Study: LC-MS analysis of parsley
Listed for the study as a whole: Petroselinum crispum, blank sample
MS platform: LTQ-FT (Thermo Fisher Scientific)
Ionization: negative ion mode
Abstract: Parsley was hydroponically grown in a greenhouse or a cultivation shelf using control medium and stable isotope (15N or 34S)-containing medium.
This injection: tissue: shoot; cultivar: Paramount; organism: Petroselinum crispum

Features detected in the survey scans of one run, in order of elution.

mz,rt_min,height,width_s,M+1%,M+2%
650.0182,39.80,1.9e4,17,-,-
526.2085,39.80,1.9e4,15,-,-
405.1770,39.80,1.9e4,13,-,-
613.9075,39.80,1.7e4,15,-,-
1039.3509,39.80,1.6e4,11,34,-
1187.3672,39.84,6.1e4,14,59,26
449.1669,39.84,3.5e4,22,21,-
1233.3734,39.84,3.1e4,14,47,24
669.1675,39.84,2.7e4,16,41,-
545.2012,39.84,2.3e4,16,26,-
993.3462,39.84,2.2e4,16,47,-
517.1567,39.84,1.7e4,18,25,-
477.1041,39.87,3.9e4,13,28,-
665.1361,39.87,3.2e4,18,35,-
519.1149,39.87,2.0e4,16,-,-
695.3159,39.87,2.0e4,13,33,-
649.3110,39.87,1.8e4,13,-,-
439.1825,39.91,2.0e4,20,21,-
497.2242,39.94,6.4e4,24,26,-
551.1776,39.94,2.5e4,15,22,-
567.2661,39.94,2.0e4,15,24,-
629.2088,39.94,1.9e4,17,34,-
401.1853,39.94,1.7e4,13,-,-
459.1875,39.98,8.3e4,24,21,-
499.1591,39.98,6.0e4,15,21,-
581.6189,39.98,1.6e4,13,-,-
775.2664,40.01,3.9e4,13,39,-
526.2285,40.01,1.6e4,27,-,-
379.1977,40.05,4.7e4,13,20,-
563.2348,40.05,3.6e4,20,24,-
713.1569,40.05,1.7e4,20,36,-
517.1388,40.09,9.2e4,15,23,-
635.3134,40.09,9.0e4,13,24,-
547.2401,40.09,5.8e4,27,22,-
571.2252,40.13,2.2e4,13,24,-
537.1981,40.13,1.8e4,16,25,-
593.2818,40.13,1.6e4,16,24,-
779.2764,40.16,3.5e4,22,42,-
795.3291,40.16,3.4e4,18,37,-
289.1296,40.16,3.0e4,18,-,-
1011.3926,40.16,2.3e4,13,47,-
679.2820,40.16,2.1e4,20,34,-
803.3559,40.16,1.8e4,13,40,-
839.3194,40.16,1.8e4,13,41,-
721.3287,40.20,2.8e4,11,38,-
965.3873,40.20,2.4e4,18,57,-
327.1089,40.20,2.3e4,21,-,-
893.4027,40.20,2.2e4,11,-,-
595.2247,40.20,2.1e4,18,39,-
767.2977,40.20,1.7e4,13,41,-
339.0855,40.24,3.4e4,21,14,-
485.2245,40.24,2.9e4,16,32,-
1113.3672,40.24,2.4e4,11,57,-
679.1520,40.24,2.4e4,16,-,-
439.2189,40.24,2.2e4,18,24,-
619.2611,40.24,2.0e4,16,28,-
595.1308,40.24,1.9e4,21,32,-
607.1887,40.24,1.8e4,18,-,-
529.1204,40.27,5.4e4,21,22,-
797.3452,40.27,4.4e4,12,29,-
483.1150,40.27,3.0e4,21,22,-
449.1670,40.27,1.8e4,40,29,-
613.2141,40.27,1.7e4,16,-,-
697.2344,40.27,1.7e4,16,22,-
967.4026,40.31,5.2e4,25,49,-
337.1507,40.31,4.4e4,16,16,-
1189.3835,40.31,3.8e4,12,53,18
683.3130,40.31,1.7e4,20,33,-
526.2127,40.31,1.7e4,56,55,-
381.0831,40.31,1.7e4,18,24,-
629.2452,40.35,8.5e4,18,28,-
973.4491,40.35,6.0e4,12,46,17
801.3767,40.35,3.0e4,12,40,-
635.1653,40.35,2.9e4,16,-,-
501.1468,40.35,2.1e4,14,-,-
471.1513,40.35,1.9e4,16,21,-
970.4224,40.35,1.9e4,27,-,-
793.2959,40.35,1.8e4,12,-,-
971.4337,40.40,4.2e4,18,44,-
891.4076,40.40,1.6e4,16,55,-
417.1406,40.40,1.6e4,18,-,-
535.2036,40.44,3.7e4,34,23,-
551.1777,40.47,4.3e4,21,26,-
597.1463,40.47,2.7e4,14,25,-
843.3871,40.47,1.8e4,16,43,-
811.1936,40.50,2.6e4,13,37,-
557.1879,40.50,1.7e4,15,34,-
489.1982,40.50,1.7e4,31,27,-
549.2193,40.50,1.7e4,54,28,-
647.2193,40.54,5.1e4,15,32,-
593.2090,40.54,4.2e4,47,25,-
367.1037,40.54,2.3e4,24,24,-
526.2212,40.54,2.0e4,25,-,-
619.1669,40.58,5.4e4,14,30,-
625.1412,40.58,4.8e4,14,24,-
571.1673,40.58,2.1e4,16,27,-
341.0881,40.58,2.1e4,9,-,-
397.1872,40.58,1.9e4,18,28,-
681.2974,40.62,3.8e4,14,35,-
369.1589,40.62,3.7e4,16,16,-
